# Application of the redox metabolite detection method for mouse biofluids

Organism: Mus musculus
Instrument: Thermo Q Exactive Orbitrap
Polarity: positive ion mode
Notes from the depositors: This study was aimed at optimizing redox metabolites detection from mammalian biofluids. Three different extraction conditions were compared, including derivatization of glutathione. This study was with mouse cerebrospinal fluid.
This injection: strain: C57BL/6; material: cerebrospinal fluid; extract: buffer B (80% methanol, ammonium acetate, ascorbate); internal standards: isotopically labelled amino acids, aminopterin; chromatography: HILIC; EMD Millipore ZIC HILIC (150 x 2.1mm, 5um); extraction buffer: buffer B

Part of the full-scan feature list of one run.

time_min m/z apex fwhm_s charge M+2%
2.18 220.133 7.8e4 12 - -
2.18 238.199 7.2e4 30 - -
2.18 213.075 6.9e4 12 - -
2.18 254.075 5.6e4 9 - -
2.18 398.128 5.6e4 6 - -
2.18 238.079 5.4e4 12 - -
2.18 241.093 4.8e4 11 - -
2.18 274.201 4.0e4 8 - -
2.18 237.169 3.8e4 125 - -
2.18 123.080 3.6e4 86 - -
2.18 358.201 3.1e4 106 - -
2.18 330.227 3.0e4 12 - -
2.20 272.076 7.3e4 15 - -
2.20 216.195 6.6e4 9 - -
2.20 296.097 6.5e4 9 - -
2.20 268.066 6.4e4 8 - -
2.20 272.258 5.6e4 18 - -
2.20 296.133 5.5e4 9 - -
2.20 324.128 4.9e4 6 - -
2.20 362.107 4.7e4 12 - -
2.20 426.160 4.7e4 6 - -
2.20 520.332 4.5e4 12 - -
2.20 254.066 4.1e4 9 - -
2.20 308.097 4.0e4 11 - -
2.20 165.091 3.8e4 9 - -
2.20 173.081 3.4e4 8 - -
2.20 169.086 3.1e4 83 - -
2.20 193.159 3.0e4 24 - -
2.20 348.092 2.9e4 8 - -
2.23 222.085 6.8e4 9 - -
2.23 294.154 5.3e4 11 - -
2.23 273.253 4.8e4 33 - -
2.23 263.094 4.0e4 9 - -
2.23 588.446 3.8e4 83 - -
2.23 323.115 3.1e4 8 - -
2.23 233.065 3.1e4 6 - -
2.25 476.305 8.1e4 12 - -
2.25 183.101 6.5e4 27 - -
2.25 190.071 6.0e4 11 - -
2.28 165.046 5.1e4 9 - -
2.28 273.107 4.9e4 23 - -
2.28 236.083 4.4e4 30 - -
2.28 533.386 3.9e4 59 - -
2.28 224.171 3.7e4 8 - -
2.28 237.999 3.6e4 11 - -
2.28 227.127 3.1e4 18 - -
2.28 278.268 2.7e4 62 - -
2.30 165.010 7.4e4 14 - -
2.30 313.054 7.3e4 9 - -
2.30 306.117 6.3e4 20 - -
2.30 273.060 5.9e4 9 - -
2.30 244.226 4.7e4 14 - -
2.30 226.069 4.6e4 8 - -
2.30 400.253 4.5e4 12 - -
2.30 227.078 4.4e4 9 - -
2.30 269.185 4.1e4 6 - -
2.30 449.293 4.1e4 35 - -
2.30 116.062 3.2e4 12 - -
2.30 193.122 3.0e4 8 - -
2.33 224.068 5.8e4 11 - -
2.33 241.034 5.3e4 8 - -
2.33 506.316 5.3e4 6 - -
2.33 202.071 4.9e4 20 - -
2.33 240.232 4.2e4 8 - -
2.33 172.097 3.6e4 18 - -
2.33 122.096 3.5e4 15 - -
2.33 760.217 3.5e4 12 - -
2.33 601.521 2.5e4 11 - -
2.35 262.091 6.5e4 38 - -
2.35 238.063 5.9e4 21 - -
2.35 207.081 4.5e4 8 - -
2.35 280.104 3.7e4 12 - -
2.35 291.252 3.7e4 26 - -
2.35 177.054 3.4e4 27 - -
2.35 476.321 3.3e4 20 - -
2.35 172.181 3.2e4 11 - -
2.35 223.071 2.5e4 6 - -
2.38 197.092 7.4e4 11 - -
2.38 158.045 6.4e4 12 - -
2.38 462.290 6.2e4 8 - -
2.38 258.058 5.5e4 9 - -
2.38 212.164 5.5e4 8 - -
2.38 169.097 4.8e4 8 - -
2.38 180.159 3.7e4 93 - -
2.38 99.055 2.8e4 12 - -
2.40 241.133 7.7e4 14 - -
2.40 228.050 4.5e4 41 - -
2.40 158.117 3.6e4 47 - -
2.40 214.253 3.0e4 23 - -
2.40 354.284 3.0e4 38 - -
2.43 199.107 8.2e4 8 - -
2.43 211.107 7.0e4 12 - -
2.43 187.071 6.5e4 12 - -
2.43 221.065 6.3e4 17 - -
2.43 338.144 5.3e4 26 - -
2.43 256.109 5.1e4 11 - -
2.43 758.219 4.5e4 131 - -
2.43 128.062 3.7e4 18 - -
2.43 136.062 3.6e4 32 - -
2.43 241.154 3.3e4 130 - -
